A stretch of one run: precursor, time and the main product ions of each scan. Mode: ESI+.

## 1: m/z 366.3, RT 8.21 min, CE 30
Peak	peak_mz	norm. int.
1	65.3	22
2	66.3	22
3	68.1	33
4	68.1	30
5	70.9	24
6	71.2	25
7	77.3	28
8	77.3	27
9	104.1	26
10	105.8	24
11	105.9	23
12	122.3	23
13	126.5	25
14	132.7	27
15	192.8	23
16	223.3	100
17	231.6	25
18	303.6	23

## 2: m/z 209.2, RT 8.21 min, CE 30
Peak	peak_mz	norm. int.
1	57.4	70
2	62.8	63
3	65.3	62
4	65.4	63
5	68.0	100
6	68.1	58
7	70.8	89
8	70.9	64
9	73.9	74
10	84.1	59
11	90.8	63
12	91.1	66
13	106.2	71
14	106.3	58
15	125.9	62
16	128.4	61
17	134.7	66
18	137.1	75

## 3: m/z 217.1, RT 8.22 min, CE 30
Peak	peak_mz	norm. int.
1	51.6	84
2	55.0	75
3	55.8	74
4	58.3	89
5	62.9	96
6	64.1	88
7	108.3	96
8	136.3	95
9	147.5	90
10	149.3	89
11	155.4	84
12	164.1	95
13	207.2	88
14	210.1	100

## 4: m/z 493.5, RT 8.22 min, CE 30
Peak	peak_mz	norm. int.
1	53.6	43
2	55.7	40
3	56.0	56
4	60.3	40
5	61.8	45
6	62.8	43
7	65.3	39
8	80.6	43
9	116.8	48
10	119.2	48
11	230.5	42
12	273.5	47
13	301.5	100
14	417.6	49

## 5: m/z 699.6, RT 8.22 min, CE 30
Peak	peak_mz	norm. int.
1	50.8	28
2	55.5	25
3	65.3	28
4	80.7	31
5	97.1	29
6	108.5	24
7	145.6	27
8	173.8	27
9	175.4	24
10	187.2	24
11	221.5	91
12	221.5	100
13	301.5	37
14	419.0	26
15	497.8	33
16	533.8	30
17	567.1	31
18	696.3	27

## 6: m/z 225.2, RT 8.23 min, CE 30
Peak	peak_mz	norm. int.
1	52.3	31
2	65.4	38
3	77.3	30
4	83.7	31
5	84.1	34
6	88.5	34
7	96.8	37
8	101.0	37
9	128.5	31
10	132.7	31
11	161.2	34
12	209.2	34
13	218.3	32
14	223.0	100

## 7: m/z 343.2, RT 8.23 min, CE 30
Peak	peak_mz	norm. int.
1	50.5	30
2	65.9	27
3	81.4	26
4	81.4	29
5	88.9	28
6	90.4	30
7	93.9	26
8	97.6	28
9	147.7	27
10	154.2	28
11	203.1	30
12	205.1	28
13	222.7	100
14	255.2	28
15	280.0	33
16	290.8	27
17	292.5	31
18	301.5	38

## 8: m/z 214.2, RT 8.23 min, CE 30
Peak	peak_mz	norm. int.
1	51.2	77
2	57.8	83
3	74.0	93
4	74.1	89
5	74.1	78
6	77.3	93
7	94.8	77
8	105.5	77
9	109.5	79
10	110.0	100
11	117.3	84
12	128.2	71
13	151.3	83

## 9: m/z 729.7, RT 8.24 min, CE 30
Peak	peak_mz	norm. int.
1	51.5	33
2	58.6	35
3	58.6	32
4	65.1	35
5	65.9	39
6	68.6	37
7	74.5	36
8	94.4	33
9	98.5	33
10	101.0	32
11	102.9	35
12	103.4	35
13	123.0	37
14	222.1	32
15	256.1	34
16	301.5	100
17	534.0	34
18	549.5	35

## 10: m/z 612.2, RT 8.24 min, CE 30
Peak	peak_mz	norm. int.
1	50.6	38
2	65.4	36
3	68.1	37
4	77.2	42
5	77.2	43
6	96.6	33
7	99.3	41
8	104.9	32
9	107.5	38
10	113.5	34
11	125.3	46
12	133.5	40
13	140.2	36
14	225.7	100
15	250.9	41
16	344.3	33
17	344.6	37
18	558.5	36

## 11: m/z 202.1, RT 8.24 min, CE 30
Peak	peak_mz	norm. int.
1	60.2	67
2	62.5	99
3	65.6	100
4	74.2	89
5	77.0	72
6	94.5	78
7	95.2	76
8	119.5	80
9	119.8	78
10	190.4	77
11	194.7	75
12	197.7	81

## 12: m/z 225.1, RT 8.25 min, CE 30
Peak	peak_mz	norm. int.
1	51.3	40
2	54.3	40
3	56.5	41
4	66.0	48
5	68.6	37
6	68.7	45
7	69.3	43
8	71.6	42
9	74.7	35
10	89.2	38
11	114.1	38
12	131.0	41
13	159.1	46
14	173.6	43
15	173.7	41
16	221.0	54
17	224.9	100

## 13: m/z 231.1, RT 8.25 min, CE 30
Peak	peak_mz	norm. int.
1	57.0	43
2	58.1	41
3	61.4	41
4	62.8	43
5	65.5	43
6	73.8	51
7	74.4	45
8	77.3	40
9	77.4	44
10	79.2	41
11	80.8	44
12	97.2	48
13	99.1	42
14	105.3	43
15	110.7	43
16	151.5	41
17	223.9	92
18	223.9	100

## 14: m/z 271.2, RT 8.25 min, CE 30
Peak	peak_mz	norm. int.
1	52.7	45
2	53.1	47
3	58.2	47
4	61.0	48
5	62.1	45
6	65.3	46
7	65.4	53
8	70.2	49
9	77.1	46
10	77.1	56
11	78.9	53
12	87.4	46
13	93.6	47
14	140.5	46
15	149.4	44
16	157.3	48
17	224.9	100
18	224.9	78

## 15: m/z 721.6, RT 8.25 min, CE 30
Peak	peak_mz	norm. int.
1	59.2	34
2	66.0	36
3	68.6	37
4	68.6	37
5	79.4	43
6	101.9	35
7	106.9	35
8	108.3	42
9	110.4	39
10	143.7	36
11	215.1	39
12	227.8	35
13	241.1	34
14	286.8	39
15	301.5	100
16	487.7	51
17	599.5	47
18	611.3	43

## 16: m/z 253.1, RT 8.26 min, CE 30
Peak	peak_mz	norm. int.
1	57.2	80
2	58.2	84
3	62.8	85
4	63.9	90
5	65.3	79
6	68.2	91
7	69.8	82
8	74.3	85
9	77.2	76
10	77.3	79
11	77.3	76
12	77.3	73
13	88.3	80
14	89.5	76
15	107.6	94
16	108.5	100
17	186.2	79
18	232.1	81

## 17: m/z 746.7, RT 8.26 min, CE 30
Peak	peak_mz	norm. int.
1	55.7	41
2	56.3	47
3	62.8	43
4	62.9	45
5	88.1	42
6	108.0	43
7	119.5	48
8	130.9	41
9	225.3	62
10	225.4	100
11	252.2	48
12	293.2	42
13	296.9	46
14	377.0	49
15	409.0	51
16	456.9	49
17	518.2	47
18	655.4	49

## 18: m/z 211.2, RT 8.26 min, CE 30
Peak	peak_mz	norm. int.
1	58.1	82
2	62.8	80
3	65.3	71
4	65.3	83
5	66.2	63
6	84.5	67
7	90.0	84
8	102.1	100
9	113.4	65
10	190.3	68
11	205.3	82

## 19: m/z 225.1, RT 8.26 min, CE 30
Peak	peak_mz	norm. int.
1	56.0	73
2	62.8	74
3	64.6	75
4	65.2	99
5	65.3	86
6	65.5	84
7	67.9	97
8	68.0	100
9	121.5	87
10	127.7	75
11	176.1	79
12	176.5	85
13	215.2	84
14	222.5	79

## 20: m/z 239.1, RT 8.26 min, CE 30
Peak	peak_mz	norm. int.
1	55.1	32
2	61.1	34
3	62.8	33
4	62.9	32
5	63.2	40
6	66.8	30
7	71.2	41
8	77.3	39
9	79.8	32
10	82.3	34
11	92.7	33
12	93.5	31
13	144.3	36
14	162.9	35
15	222.6	100
16	222.6	59

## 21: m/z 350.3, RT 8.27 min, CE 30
Peak	peak_mz	norm. int.
1	62.7	20
2	65.3	18
3	65.4	20
4	71.0	19
5	75.6	18
6	77.2	21
7	79.1	22
8	81.7	20
9	91.4	21
10	99.9	18
11	102.1	30
12	107.9	19
13	139.6	18
14	141.2	19
15	222.0	100
16	248.1	21
17	278.8	18
18	301.5	37

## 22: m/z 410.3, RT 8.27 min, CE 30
Peak	peak_mz	norm. int.
1	55.1	21
2	60.3	20
3	66.3	21
4	66.5	21
5	73.2	23
6	76.9	19
7	78.6	21
8	79.1	22
9	79.3	19
10	84.3	19
11	94.6	22
12	102.1	22
13	146.6	21
14	164.7	22
15	194.3	20
16	222.6	100
17	301.5	34
18	366.4	25

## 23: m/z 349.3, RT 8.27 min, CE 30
Peak	peak_mz	norm. int.
1	62.8	15
2	62.8	16
3	71.0	15
4	76.4	15
5	77.2	12
6	97.2	16
7	98.9	16
8	102.2	16
9	102.9	16
10	112.9	15
11	146.1	16
12	192.2	15
13	219.8	17
14	221.6	100
15	241.6	14
16	301.5	26
17	301.5	19
18	319.2	15

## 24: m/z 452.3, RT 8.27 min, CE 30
Peak	peak_mz	norm. int.
1	53.1	20
2	62.1	23
3	66.0	20
4	86.3	20
5	93.4	20
6	101.8	22
7	104.9	21
8	132.1	24
9	134.1	22
10	159.6	21
11	160.3	20
12	196.2	27
13	221.6	100
14	221.6	40
15	232.5	22
16	283.4	24
17	301.5	35
18	383.8	23

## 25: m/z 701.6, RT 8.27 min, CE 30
Peak	peak_mz	norm. int.
1	59.4	21
2	63.0	27
3	63.0	21
4	63.0	26
5	67.7	22
6	68.2	28
7	69.8	21
8	71.1	24
9	74.1	22
10	97.4	23
11	98.7	23
12	198.6	21
13	199.2	22
14	217.3	22
15	221.9	100
16	301.5	41
17	408.2	22
18	641.4	21

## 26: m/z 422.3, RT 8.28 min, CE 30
Peak	peak_mz	norm. int.
1	54.0	37
2	59.4	36
3	60.6	35
4	62.7	47
5	70.9	42
6	116.4	38
7	124.0	39
8	141.2	33
9	177.2	42
10	177.6	37
11	200.9	37
12	237.5	37
13	301.5	100
14	383.4	41
15	408.8	39

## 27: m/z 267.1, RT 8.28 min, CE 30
Peak	peak_mz	norm. int.
1	52.9	33
2	53.1	33
3	60.4	35
4	60.7	36
5	62.7	35
6	62.8	40
7	62.8	36
8	65.4	34
9	68.0	39
10	77.2	42
11	82.8	37
12	98.3	41
13	115.2	35
14	159.8	37
15	223.8	76
16	223.8	100
17	238.3	43
18	244.4	37

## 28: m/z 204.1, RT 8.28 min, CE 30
Peak	peak_mz	norm. int.
1	54.6	67
2	62.8	82
3	65.3	67
4	65.3	75
5	68.1	100
6	73.9	72
7	77.2	79
8	78.4	79
9	81.7	80
10	94.2	89
11	94.9	71
12	104.7	93
13	121.5	72
14	121.6	80
15	141.9	75
16	147.1	70
17	150.7	66
18	159.2	75

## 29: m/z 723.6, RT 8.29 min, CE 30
Peak	peak_mz	norm. int.
1	52.9	27
2	65.5	29
3	68.1	33
4	71.0	28
5	74.8	27
6	81.0	28
7	84.6	30
8	110.6	30
9	125.9	29
10	222.1	39
11	222.1	100
12	228.1	28
13	244.5	29
14	301.5	46
15	610.3	28
16	636.9	28
17	672.8	27
18	700.3	27

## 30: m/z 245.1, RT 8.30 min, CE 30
Peak	peak_mz	norm. int.
1	57.9	41
2	60.5	35
3	68.5	40
4	83.5	38
5	84.4	34
6	160.5	40
7	166.5	41
8	208.5	44
9	225.6	100

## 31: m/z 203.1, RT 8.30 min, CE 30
Peak	peak_mz	norm. int.
1	59.5	75
2	65.3	100
3	91.9	85
4	94.0	80
5	97.4	80
6	112.8	76
7	133.5	79
8	153.0	76
9	160.9	77
10	163.2	95
11	182.7	80
12	183.1	89
13	190.6	83

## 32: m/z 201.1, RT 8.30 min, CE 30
Peak	peak_mz	norm. int.
1	54.5	73
2	55.6	71
3	59.2	66
4	62.8	74
5	64.6	68
6	65.4	74
7	65.8	85
8	67.7	65
9	68.1	76
10	70.9	100
11	81.3	77
12	83.0	75
13	83.4	81
14	116.9	66
15	126.0	72
16	132.6	89
17	141.4	70
18	170.0	70

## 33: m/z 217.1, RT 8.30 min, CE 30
Peak	peak_mz	norm. int.
1	53.2	73
2	53.9	71
3	54.9	86
4	60.6	70
5	62.2	69
6	65.3	100
7	65.5	88
8	68.3	81
9	74.1	100
10	74.7	85
11	76.5	93
12	80.7	76
13	96.0	76
14	98.5	75
15	113.5	80
16	119.3	72
17	135.9	89
18	199.6	78

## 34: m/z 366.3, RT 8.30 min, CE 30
Peak	peak_mz	norm. int.
1	51.2	47
2	54.6	46
3	56.5	52
4	58.7	39
5	62.8	38
6	62.9	43
7	63.9	40
8	65.3	43
9	65.4	52
10	65.4	49
11	68.1	54
12	103.0	46
13	106.3	49
14	138.2	52
15	223.2	97
16	223.3	100
17	259.5	54
18	319.2	49

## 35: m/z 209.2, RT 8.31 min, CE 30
Peak	peak_mz	norm. int.
1	50.8	71
2	57.4	74
3	65.3	100
4	65.3	74
5	71.6	73
6	80.7	73
7	84.4	81
8	86.1	72
9	96.3	74
10	97.3	73
11	100.4	76
12	102.1	77
13	105.7	72
14	117.3	83
15	126.9	84
16	141.2	81
17	159.1	80
18	165.0	76

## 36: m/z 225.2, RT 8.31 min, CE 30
Peak	peak_mz	norm. int.
1	52.5	39
2	62.8	42
3	62.9	50
4	62.9	47
5	63.7	37
6	68.0	55
7	84.2	44
8	93.7	40
9	129.9	42
10	139.2	47
11	144.8	40
12	155.5	40
13	182.3	39
14	222.9	100
15	222.9	85

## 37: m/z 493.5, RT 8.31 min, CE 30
Peak	peak_mz	norm. int.
1	65.3	56
2	65.3	54
3	73.9	55
4	78.5	57
5	80.7	48
6	93.3	59
7	121.0	49
8	136.5	52
9	154.7	49
10	159.9	50
11	171.9	51
12	217.0	57
13	239.3	49
14	281.3	61
15	301.5	100
16	406.3	54
17	432.6	54
18	485.2	55

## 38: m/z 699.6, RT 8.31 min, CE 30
Peak	peak_mz	norm. int.
1	60.4	29
2	64.8	31
3	65.2	30
4	65.3	37
5	68.0	31
6	68.0	40
7	85.7	33
8	95.6	31
9	101.9	35
10	125.1	32
11	126.0	35
12	129.8	32
13	149.9	33
14	152.4	31
15	165.6	39
16	192.8	36
17	301.5	100
18	366.1	33

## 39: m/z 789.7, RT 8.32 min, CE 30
Peak	peak_mz	norm. int.
1	68.5	52
2	71.5	39
3	77.8	39
4	78.2	40
5	79.6	39
6	93.4	47
7	105.4	48
8	112.5	44
9	126.4	41
10	132.1	41
11	195.7	41
12	207.9	41
13	217.1	46
14	301.5	85
15	301.5	100
16	330.5	44
17	424.3	50

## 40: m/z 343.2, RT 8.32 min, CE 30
Peak	peak_mz	norm. int.
1	59.6	13
2	61.3	15
3	65.3	13
4	65.4	13
5	67.9	13
6	77.3	15
7	84.4	13
8	117.2	14
9	142.1	14
10	156.9	13
11	179.6	13
12	184.2	13
13	192.3	14
14	204.3	13
15	221.1	100
16	293.5	14
17	301.5	18
18	301.5	16

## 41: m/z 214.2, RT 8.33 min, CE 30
Peak	peak_mz	norm. int.
1	61.1	88
2	62.1	82
3	62.9	76
4	65.4	83
5	65.5	83
6	65.5	100
7	65.6	79
8	68.1	92
9	74.1	97
10	77.1	71
11	84.5	85
12	84.6	85
13	96.8	96
14	100.0	90
15	102.2	78
16	133.1	79
17	140.8	79

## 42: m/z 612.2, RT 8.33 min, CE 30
Peak	peak_mz	norm. int.
1	53.7	25
2	55.0	31
3	60.3	25
4	63.0	25
5	73.6	27
6	77.2	34
7	77.2	26
8	85.9	28
9	102.6	25
10	111.6	27
11	114.9	30
12	126.0	26
13	157.8	34
14	167.1	25
15	188.6	28
16	224.3	100
17	341.6	30
18	594.3	27

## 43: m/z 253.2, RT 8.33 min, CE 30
Peak	peak_mz	norm. int.
1	52.2	30
2	61.0	51
3	63.4	29
4	63.4	30
5	63.4	31
6	64.2	33
7	64.7	31
8	68.7	41
9	71.6	26
10	74.4	30
11	74.6	29
12	77.9	38
13	93.6	32
14	108.4	28
15	119.5	37
16	141.7	30
17	176.4	35
18	224.2	100

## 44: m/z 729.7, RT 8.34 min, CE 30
Peak	peak_mz	norm. int.
1	62.6	40
2	75.1	41
3	80.7	38
4	82.2	35
5	95.6	37
6	99.6	41
7	115.7	33
8	124.8	36
9	126.9	42
10	139.8	34
11	225.7	100
12	245.0	34
13	503.7	36
14	515.3	39
15	538.5	45

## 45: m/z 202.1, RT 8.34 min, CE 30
Peak	peak_mz	norm. int.
1	55.0	78
2	57.4	80
3	59.0	78
4	60.2	78
5	60.4	81
6	63.0	78
7	65.4	85
8	68.1	88
9	68.2	83
10	68.3	83
11	74.0	81
12	77.8	77
13	108.6	88
14	113.1	91
15	132.2	86
16	141.5	100
17	150.6	93
18	160.0	95

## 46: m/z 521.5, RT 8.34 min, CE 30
Peak	peak_mz	norm. int.
1	52.6	18
2	53.8	18
3	58.7	21
4	66.0	19
5	66.1	19
6	68.7	20
7	68.8	22
8	68.8	18
9	114.3	18
10	126.6	19
11	142.9	19
12	162.9	17
13	221.1	100
14	221.1	33
15	228.3	18
16	249.8	21
17	301.5	38
18	441.7	19

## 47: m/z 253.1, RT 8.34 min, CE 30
Peak	peak_mz	norm. int.
1	60.2	34
2	65.1	38
3	70.6	45
4	70.6	36
5	73.1	34
6	73.7	41
7	76.9	36
8	84.0	38
9	88.0	42
10	92.4	35
11	100.5	35
12	103.5	35
13	113.2	38
14	118.9	38
15	132.7	48
16	164.0	36
17	179.1	37
18	224.8	100

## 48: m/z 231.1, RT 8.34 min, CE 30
Peak	peak_mz	norm. int.
1	60.2	26
2	62.5	29
3	62.6	23
4	65.1	27
5	67.7	28
6	73.5	25
7	93.3	27
8	137.7	31
9	220.1	28
10	223.9	100

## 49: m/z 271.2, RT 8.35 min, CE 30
Peak	peak_mz	norm. int.
1	61.4	55
2	61.4	57
3	62.5	58
4	64.3	65
5	67.8	55
6	73.5	54
7	76.9	62
8	83.8	57
9	88.7	57
10	88.8	52
11	98.9	57
12	102.1	77
13	141.5	61
14	141.7	55
15	150.6	57
16	180.3	57
17	207.4	59
18	224.9	100

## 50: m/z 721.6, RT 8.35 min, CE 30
Peak	peak_mz	norm. int.
1	58.4	33
2	66.2	34
3	68.6	37
4	92.7	35
5	107.8	33
6	115.3	43
7	143.3	35
8	165.5	31
9	170.2	39
10	179.3	36
11	301.5	100
12	314.4	37
13	325.5	38
14	338.8	34
15	552.7	51
16	552.7	34
17	589.1	37
18	609.3	37

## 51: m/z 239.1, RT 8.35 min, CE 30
Peak	peak_mz	norm. int.
1	52.9	74
2	62.8	88
3	62.8	88
4	62.8	80
5	70.8	84
6	77.2	88
7	78.2	90
8	92.6	88
9	150.2	100
10	165.5	91

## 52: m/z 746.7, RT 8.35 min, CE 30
Peak	peak_mz	norm. int.
1	63.8	36
2	65.3	51
3	65.4	42
4	73.9	46
5	74.0	38
6	77.2	39
7	80.7	37
8	107.5	38
9	138.1	46
10	214.7	38
11	217.0	38
12	224.9	100
13	241.3	37
14	283.5	40
15	360.5	44
16	382.9	37
17	431.5	38
18	458.5	46

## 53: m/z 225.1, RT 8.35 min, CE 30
Peak	peak_mz	norm. int.
1	53.0	31
2	82.3	39
3	92.6	35
4	137.1	35
5	139.4	34
6	145.6	36
7	174.4	34
8	200.6	37
9	225.4	100

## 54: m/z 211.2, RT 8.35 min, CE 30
Peak	peak_mz	norm. int.
1	52.5	64
2	54.8	59
3	60.4	61
4	67.8	71
5	80.9	66
6	86.5	73
7	94.3	64
8	115.3	59
9	116.3	71
10	124.4	100
11	125.8	72
12	132.8	69
13	145.9	60
14	150.7	67
15	164.8	65
16	192.4	59

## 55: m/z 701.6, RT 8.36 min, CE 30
Peak	peak_mz	norm. int.
1	51.4	29
2	58.7	29
3	63.0	37
4	64.0	31
5	64.2	40
6	65.5	44
7	65.5	35
8	68.1	39
9	71.0	42
10	72.2	33
11	73.9	33
12	95.3	31
13	95.7	37
14	96.1	35
15	222.6	100
16	328.2	38
17	523.7	34
18	545.6	35

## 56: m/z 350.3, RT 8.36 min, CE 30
Peak	peak_mz	norm. int.
1	57.9	34
2	65.4	30
3	74.0	32
4	87.6	30
5	97.2	30
6	123.5	32
7	138.5	32
8	151.7	32
9	152.2	30
10	170.6	32
11	173.3	33
12	189.0	33
13	219.5	32
14	221.9	51
15	222.0	100
16	248.4	38
17	250.3	34
18	301.5	69

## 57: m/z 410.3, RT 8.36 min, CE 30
Peak	peak_mz	norm. int.
1	54.2	16
2	62.0	16
3	63.9	17
4	65.4	20
5	65.4	16
6	65.5	17
7	68.2	16
8	85.0	16
9	97.1	17
10	111.1	17
11	118.4	16
12	119.8	22
13	145.6	18
14	162.9	16
15	221.6	100
16	268.4	16
17	301.5	27
18	301.5	19

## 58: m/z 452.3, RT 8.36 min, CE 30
Peak	peak_mz	norm. int.
1	62.8	34
2	62.9	27
3	62.9	25
4	65.7	23
5	68.0	25
6	74.0	25
7	75.6	22
8	77.3	30
9	108.2	26
10	113.1	24
11	133.4	33
12	136.4	23
13	146.2	24
14	218.9	27
15	222.6	100
16	270.6	23
17	301.5	41
18	426.3	26

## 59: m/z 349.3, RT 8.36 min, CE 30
Peak	peak_mz	norm. int.
1	63.5	24
2	63.6	23
3	68.7	26
4	71.5	22
5	73.8	23
6	86.7	23
7	89.3	24
8	101.0	25
9	119.1	22
10	134.7	24
11	155.6	23
12	183.0	25
13	222.6	100
14	244.0	24
15	244.6	22
16	249.2	23
17	301.5	35
18	304.7	24

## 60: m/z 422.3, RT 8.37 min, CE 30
Peak	peak_mz	norm. int.
1	65.3	50
2	67.9	65
3	70.8	53
4	72.4	48
5	112.2	50
6	123.8	49
7	133.9	51
8	144.5	51
9	188.6	51
10	193.6	47
11	199.8	54
12	224.0	48
13	224.9	100
14	225.0	96
15	301.5	67
16	395.0	51
17	410.7	49
18	414.4	55

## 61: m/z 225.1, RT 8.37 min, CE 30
Peak	peak_mz	norm. int.
1	52.6	48
2	58.6	54
3	60.9	48
4	63.3	46
5	71.5	52
6	74.6	53
7	84.2	52
8	100.8	51
9	113.6	48
10	144.9	49
11	161.0	51
12	170.9	59
13	171.1	68
14	183.9	55
15	224.9	100

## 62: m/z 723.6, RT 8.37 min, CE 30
Peak	peak_mz	norm. int.
1	54.1	30
2	77.2	31
3	77.6	33
4	86.6	31
5	98.0	34
6	136.3	36
7	150.3	31
8	161.3	32
9	166.0	29
10	181.9	29
11	195.7	30
12	197.6	34
13	223.9	100
14	247.5	34
15	301.5	44
16	340.6	31
17	448.2	37
18	575.0	39

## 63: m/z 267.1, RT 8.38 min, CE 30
Peak	peak_mz	norm. int.
1	57.1	49
2	70.9	60
3	72.2	68
4	93.8	60
5	100.7	67
6	118.8	59
7	119.0	54
8	155.4	66
9	155.7	77
10	167.3	68
11	211.1	81
12	223.8	100

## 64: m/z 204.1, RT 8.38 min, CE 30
Peak	peak_mz	norm. int.
1	55.0	67
2	58.3	61
3	60.4	77
4	60.6	66
5	61.4	68
6	62.7	65
7	62.8	70
8	65.2	72
9	65.3	71
10	65.3	97
11	66.5	60
12	68.0	70
13	68.0	100
14	68.0	73
15	73.9	77
16	77.2	71
17	78.5	70
18	110.7	92

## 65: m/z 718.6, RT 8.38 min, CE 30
Peak	peak_mz	norm. int.
1	54.7	35
2	56.0	33
3	56.0	34
4	56.5	48
5	63.2	40
6	63.3	31
7	68.5	33
8	71.3	32
9	71.4	36
10	92.2	34
11	95.7	38
12	99.2	34
13	131.7	34
14	177.4	34
15	276.5	36
16	301.5	100
17	411.7	35
18	689.4	36

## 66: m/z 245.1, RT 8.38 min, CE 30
Peak	peak_mz	norm. int.
1	50.4	19
2	52.9	18
3	64.6	19
4	65.4	18
5	65.5	20
6	68.1	23
7	68.2	22
8	71.0	19
9	71.1	22
10	83.6	18
11	88.6	18
12	88.9	20
13	89.3	19
14	90.5	20
15	137.6	20
16	141.8	20
17	194.0	19
18	222.1	100

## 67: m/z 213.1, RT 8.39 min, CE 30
Peak	peak_mz	norm. int.
1	65.8	73
2	68.0	70
3	68.7	81
4	77.7	100
5	79.4	78
6	93.7	77
7	111.3	73
8	113.8	77
9	124.6	79
10	143.6	71
11	151.6	65
12	152.3	76
13	191.9	74

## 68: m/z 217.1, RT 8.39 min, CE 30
Peak	peak_mz	norm. int.
1	55.0	80
2	55.9	83
3	62.8	85
4	62.9	84
5	65.4	84
6	68.2	75
7	78.8	77
8	85.1	100
9	87.9	99
10	97.0	76
11	97.7	82
12	107.4	75
13	114.0	87
14	128.0	82
15	138.8	83
16	170.4	81
17	187.7	89
18	196.0	83

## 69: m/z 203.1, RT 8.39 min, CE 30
Peak	peak_mz	norm. int.
1	62.6	73
2	62.8	83
3	62.8	87
4	68.1	82
5	70.8	100
6	73.8	96
7	73.9	97
8	83.5	74
9	88.3	71
10	90.2	71
11	94.5	73
12	95.7	75
13	97.0	83
14	128.9	76
15	137.8	82
16	151.3	76
17	170.9	75
18	194.3	92

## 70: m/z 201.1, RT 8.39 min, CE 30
Peak	peak_mz	norm. int.
1	51.1	76
2	62.4	85
3	62.8	88
4	65.0	78
5	65.3	84
6	67.9	91
7	70.9	100
8	87.4	85
9	113.0	80
10	126.0	91
11	137.8	82
12	142.4	99

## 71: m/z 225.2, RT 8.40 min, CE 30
Peak	peak_mz	norm. int.
1	59.1	19
2	62.8	21
3	65.4	25
4	65.5	20
5	68.1	22
6	68.1	24
7	70.9	22
8	83.1	21
9	95.2	22
10	108.3	20
11	118.0	22
12	222.4	100

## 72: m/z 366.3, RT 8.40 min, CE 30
Peak	peak_mz	norm. int.
1	58.2	35
2	62.8	48
3	65.3	34
4	65.4	47
5	68.0	42
6	68.1	48
7	73.9	33
8	74.0	33
9	97.2	41
10	98.6	35
11	114.9	37
12	121.2	35
13	180.9	32
14	199.0	43
15	215.3	35
16	223.2	100
17	223.3	37
18	301.5	37

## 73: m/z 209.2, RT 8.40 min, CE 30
Peak	peak_mz	norm. int.
1	58.4	89
2	61.3	67
3	68.0	78
4	68.1	100
5	78.1	80
6	123.1	85
7	152.9	77
8	207.0	94

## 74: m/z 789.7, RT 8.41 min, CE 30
Peak	peak_mz	norm. int.
1	62.9	62
2	65.4	56
3	65.4	60
4	68.1	55
5	74.0	58
6	87.0	77
7	87.7	54
8	91.9	54
9	97.7	54
10	102.1	67
11	102.7	55
12	127.5	59
13	205.5	53
14	222.9	96
15	222.9	100
16	301.5	63
17	551.9	59
18	675.1	54

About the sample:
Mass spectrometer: Thermo Q Exactive HF-X Orbitrap
This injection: run type: pooled QC; method: reversed phase C30, polarity switching; chromatography: Reversed phase; Thermo Accucore C30 (150 x 2.1 mm, 2.6 µm); material: Blood (plasma); sample source: Plasma VLDL Fraction
Dataset: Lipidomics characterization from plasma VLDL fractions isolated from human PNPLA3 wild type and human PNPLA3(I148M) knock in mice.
